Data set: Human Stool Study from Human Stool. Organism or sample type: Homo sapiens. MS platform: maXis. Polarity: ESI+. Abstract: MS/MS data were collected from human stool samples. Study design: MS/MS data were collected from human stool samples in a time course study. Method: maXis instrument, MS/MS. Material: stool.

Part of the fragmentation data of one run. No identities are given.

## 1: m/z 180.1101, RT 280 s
++++ [over 50%]: m/z 136.081
++ [5 to 20%]: m/z 91.058 / 93.070 / 108.085 / 111.040 / 120.086 / 121.094 / 122.067 / 134.108 / 140.107 / 164.077
+ [up to 5%]: m/z 80.071 / 95.051 / 107.075 / 135.048 / 136.118 / 138.100 / 164.048

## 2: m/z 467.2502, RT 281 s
++++ [over 50%]: m/z 150.061
+++ [20 to 50%]: m/z 130.073 / 152.077 / 159.098 / 180.111 / 263.129 / 281.140 / 301.168
++ [5 to 20%]: m/z 110.077 / 144.087 / 151.066 / 156.084 / 170.068 / 249.117 / 273.111 / 282.145 / 301.111 / 467.256

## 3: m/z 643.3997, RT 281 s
++++ [over 50%]: m/z 180.110 / 305.200
+++ [20 to 50%]: m/z 166.093 / 306.202
++ [5 to 20%]: m/z 138.097 / 168.110 / 181.112 / 182.090 / 245.177
+ [up to 5%]: m/z 124.083 / 167.098 / 185.137 / 229.127 / 229.161 / 246.180 / 287.182 / 290.151 / 345.195

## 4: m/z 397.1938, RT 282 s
++++ [over 50%]: m/z 190.094 / 351.187
+++ [20 to 50%]: m/z 118.071 / 272.139 / 352.188
++ [5 to 20%]: m/z 120.086 / 130.071 / 131.078 / 144.087 / 146.102 / 162.098 / 164.078 / 165.079 / 180.111 / 191.096 / 227.115 / 395.271 / 397.190

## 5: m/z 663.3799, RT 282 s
++++ [over 50%]: m/z 295.109 / 302.164
+++ [20 to 50%]: m/z 136.082
++ [5 to 20%]: m/z 120.086 / 171.156 / 177.110 / 180.108 / 199.152 / 205.107 / 261.133 / 267.113 / 296.113 / 303.166 / 305.199 / 313.122 / 465.234 / 466.240
+ [up to 5%]: m/z 188.079

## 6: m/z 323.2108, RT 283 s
++++ [over 50%]: m/z 108.086 / 180.109
+++ [20 to 50%]: m/z 168.109 / 245.176
++ [5 to 20%]: m/z 95.090 / 109.089 / 120.086 / 121.093 / 124.081 / 138.097 / 150.098 / 156.109 / 162.098 / 166.093 / 167.098 / 169.112 / 181.113 / 218.126

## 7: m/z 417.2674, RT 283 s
++++ [over 50%]: m/z 159.097 / 180.108 / 186.133 / 187.095 / 220.143 / 232.140 / 293.161
+++ [20 to 50%]: m/z 129.109 / 130.069 / 144.085 / 146.102 / 170.068 / 206.123 / 213.149 / 221.145 / 241.144 / 258.169 / 294.164

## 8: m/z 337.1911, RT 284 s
++++ [over 50%]: m/z 164.078
+++ [20 to 50%]: m/z 136.082 / 182.089
++ [5 to 20%]: m/z 165.082 / 191.126 / 210.122 / 222.124 / 291.183 / 309.194 / 337.190
+ [up to 5%]: m/z 126.096 / 137.084 / 173.116 / 183.091 / 221.138 / 273.171 / 292.186 / 310.199

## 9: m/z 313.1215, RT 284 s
++++ [over 50%]: m/z 221.105 / 249.103 / 267.113
+++ [20 to 50%]: m/z 107.054 / 173.067 / 225.101 / 250.106 / 268.115 / 277.098 / 295.109
++ [5 to 20%]: m/z 179.095 / 203.093 / 207.089 / 210.077 / 223.085 / 226.104 / 231.089 / 278.099

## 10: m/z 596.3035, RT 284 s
++++ [over 50%]: m/z 292.110
++ [5 to 20%]: m/z 180.110 / 293.111 / 294.107
+ [up to 5%]: m/z 166.093 / 200.057 / 210.082 / 214.074 / 228.090 / 246.102 / 256.086 / 258.117 / 274.098 / 290.148 / 305.198 / 345.196 / 470.286 / 472.266

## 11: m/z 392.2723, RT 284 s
++++ [over 50%]: m/z 120.086
+++ [20 to 50%]: m/z 180.109 / 233.177
++ [5 to 20%]: m/z 103.060 / 121.091 / 137.067 / 150.098 / 161.069 / 166.094 / 166.131 / 179.077 / 181.112 / 204.110 / 206.126 / 245.197 / 266.151 / 267.155 / 285.119

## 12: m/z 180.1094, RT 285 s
++++ [over 50%]: m/z 136.082
+++ [20 to 50%]: m/z 108.087 / 120.085 / 121.091
++ [5 to 20%]: m/z 94.040 / 118.073 / 120.108 / 121.118 / 122.067 / 123.100 / 126.060 / 131.094 / 133.036 / 135.973 / 137.090 / 150.056 / 159.984 / 162.096

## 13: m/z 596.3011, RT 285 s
++++ [over 50%]: m/z 292.109
+++ [20 to 50%]: m/z 472.264
++ [5 to 20%]: m/z 180.109 / 293.111 / 294.106 / 345.195 / 470.285 / 473.268
+ [up to 5%]: m/z 166.092 / 200.057 / 214.074 / 228.092 / 258.119 / 274.097 / 290.146 / 305.197 / 346.199 / 471.289

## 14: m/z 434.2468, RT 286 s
++++ [over 50%]: m/z 388.240 / 434.247
+++ [20 to 50%]: m/z 180.110 / 342.232 / 343.232 / 370.230 / 389.243
++ [5 to 20%]: m/z 136.082 / 141.109 / 159.099 / 162.097 / 164.075 / 166.092 / 176.118 / 182.124 / 223.145 / 390.246 / 417.243

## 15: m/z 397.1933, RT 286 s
++++ [over 50%]: m/z 180.108 / 190.094 / 351.185
+++ [20 to 50%]: m/z 215.127 / 272.138 / 352.188 / 395.213
++ [5 to 20%]: m/z 117.073 / 118.071 / 131.076 / 144.086 / 164.078 / 181.112 / 191.099 / 273.142 / 275.150 / 340.213 / 397.196

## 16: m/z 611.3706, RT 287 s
++++ [over 50%]: m/z 344.187 / 345.195 / 470.285 / 486.279 / 611.370
+++ [20 to 50%]: m/z 343.180 / 346.198 / 471.288 / 487.284 / 609.351
++ [5 to 20%]: m/z 166.093 / 180.108 / 466.252 / 468.269 / 469.274 / 591.341
+ [up to 5%]: m/z 485.272 / 592.345

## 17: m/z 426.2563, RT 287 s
++++ [over 50%]: m/z 120.086
+++ [20 to 50%]: m/z 180.109 / 233.172
++ [5 to 20%]: m/z 103.057 / 121.090 / 150.061 / 166.096 / 174.100 / 191.125 / 192.109 / 234.174 / 235.118 / 261.172 / 263.115 / 267.152 / 313.166 / 411.199 / 426.261

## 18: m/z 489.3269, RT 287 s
++++ [over 50%]: m/z 229.163
+++ [20 to 50%]: m/z 120.086 / 199.114 / 233.174 / 263.150
++ [5 to 20%]: m/z 136.082 / 166.093 / 180.109 / 183.155 / 194.087 / 199.188 / 200.115 / 230.168 / 261.171 / 264.153 / 285.124 / 303.180 / 363.171

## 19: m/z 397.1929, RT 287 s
++++ [over 50%]: m/z 190.094 / 351.184
+++ [20 to 50%]: m/z 164.076 / 180.108 / 272.138 / 295.155 / 352.187 / 395.213
++ [5 to 20%]: m/z 117.075 / 118.069 / 120.086 / 162.094 / 166.092 / 191.096 / 235.115 / 273.140 / 286.044 / 397.198

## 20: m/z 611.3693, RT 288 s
++++ [over 50%]: m/z 345.195 / 470.285 / 486.280 / 611.370
+++ [20 to 50%]: m/z 471.287
++ [5 to 20%]: m/z 166.093 / 180.109 / 343.178 / 344.187 / 346.199 / 487.284 / 609.352
+ [up to 5%]: m/z 126.097 / 142.090 / 285.173 / 347.199 / 472.292 / 488.284

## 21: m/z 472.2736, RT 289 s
++++ [over 50%]: m/z 347.186
++ [5 to 20%]: m/z 168.083 / 180.109 / 182.099 / 301.177 / 345.194 / 348.189 / 349.192 / 472.280
+ [up to 5%]: m/z 110.079 / 120.087 / 133.069 / 229.159 / 287.163 / 288.168 / 303.190 / 329.171 / 454.262

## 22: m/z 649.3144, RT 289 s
++++ [over 50%]: m/z 166.094 / 180.110 / 299.149 / 315.147 / 325.134 / 464.239 / 465.242
+++ [20 to 50%]: m/z 164.080 / 178.094 / 289.163 / 297.138 / 298.145 / 305.197 / 313.165 / 337.131 / 344.181 / 490.219 / 631.302

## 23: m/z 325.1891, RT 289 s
++++ [over 50%]: m/z 247.153
+++ [20 to 50%]: m/z 108.085 / 180.108 / 229.144
++ [5 to 20%]: m/z 120.086 / 124.082 / 138.097 / 148.081 / 150.096 / 156.109 / 165.107 / 166.090 / 168.108 / 181.112 / 203.124 / 248.158 / 265.164 / 283.176

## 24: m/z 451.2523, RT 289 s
++++ [over 50%]: m/z 120.086 / 159.098 / 170.066 / 180.110 / 451.251
+++ [20 to 50%]: m/z 107.056 / 127.092 / 132.086 / 136.079 / 147.097 / 168.109 / 181.112 / 187.093 / 289.160 / 325.175 / 335.153 / 336.159 / 361.124

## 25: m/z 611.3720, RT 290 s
++++ [over 50%]: m/z 345.197 / 470.286 / 486.281 / 611.371
+++ [20 to 50%]: m/z 346.199 / 471.288 / 487.284
++ [5 to 20%]: m/z 124.081 / 142.093 / 166.093 / 180.109 / 472.292 / 488.286
+ [up to 5%]: m/z 126.096 / 343.179 / 344.188 / 347.200 / 468.268

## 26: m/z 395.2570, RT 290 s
++++ [over 50%]: m/z 190.093 / 351.186 / 395.257
+++ [20 to 50%]: m/z 118.070 / 180.110 / 272.138
++ [5 to 20%]: m/z 117.073 / 120.084 / 130.071 / 139.044 / 146.102 / 164.078 / 191.096 / 194.123 / 251.141 / 286.040 / 352.191 / 393.249

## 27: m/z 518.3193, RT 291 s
++++ [over 50%]: m/z 196.116 / 226.127
+++ [20 to 50%]: m/z 180.110 / 225.133 / 518.318
++ [5 to 20%]: m/z 120.085 / 168.109 / 178.104 / 181.114 / 208.117 / 214.127 / 215.151 / 227.132 / 259.119 / 303.179 / 361.189 / 391.214 / 395.182

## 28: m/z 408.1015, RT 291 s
++++ [over 50%]: m/z 286.038
+++ [20 to 50%]: m/z 258.042 / 288.035 / 304.050
++ [5 to 20%]: m/z 259.044 / 260.040 / 287.040 / 305.051 / 306.045 / 408.104
+ [up to 5%]: m/z 120.086 / 168.107 / 180.109 / 230.043 / 289.041 / 314.071 / 362.052 / 406.310

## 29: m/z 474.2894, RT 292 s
++++ [over 50%]: m/z 180.110 / 182.100 / 347.186
+++ [20 to 50%]: m/z 126.096 / 164.088 / 166.093 / 168.108 / 183.101 / 199.188 / 214.116 / 333.089 / 347.221 / 348.187 / 410.181 / 471.274 / 472.216 / 474.287
++ [5 to 20%]: m/z 130.053

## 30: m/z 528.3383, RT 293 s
++++ [over 50%]: m/z 302.164
+++ [20 to 50%]: m/z 168.109 / 180.108 / 229.164 / 238.120 / 405.228
++ [5 to 20%]: m/z 108.086 / 126.093 / 136.079 / 188.081 / 199.189 / 205.103 / 206.123 / 227.183 / 240.143 / 273.135 / 303.160 / 403.216
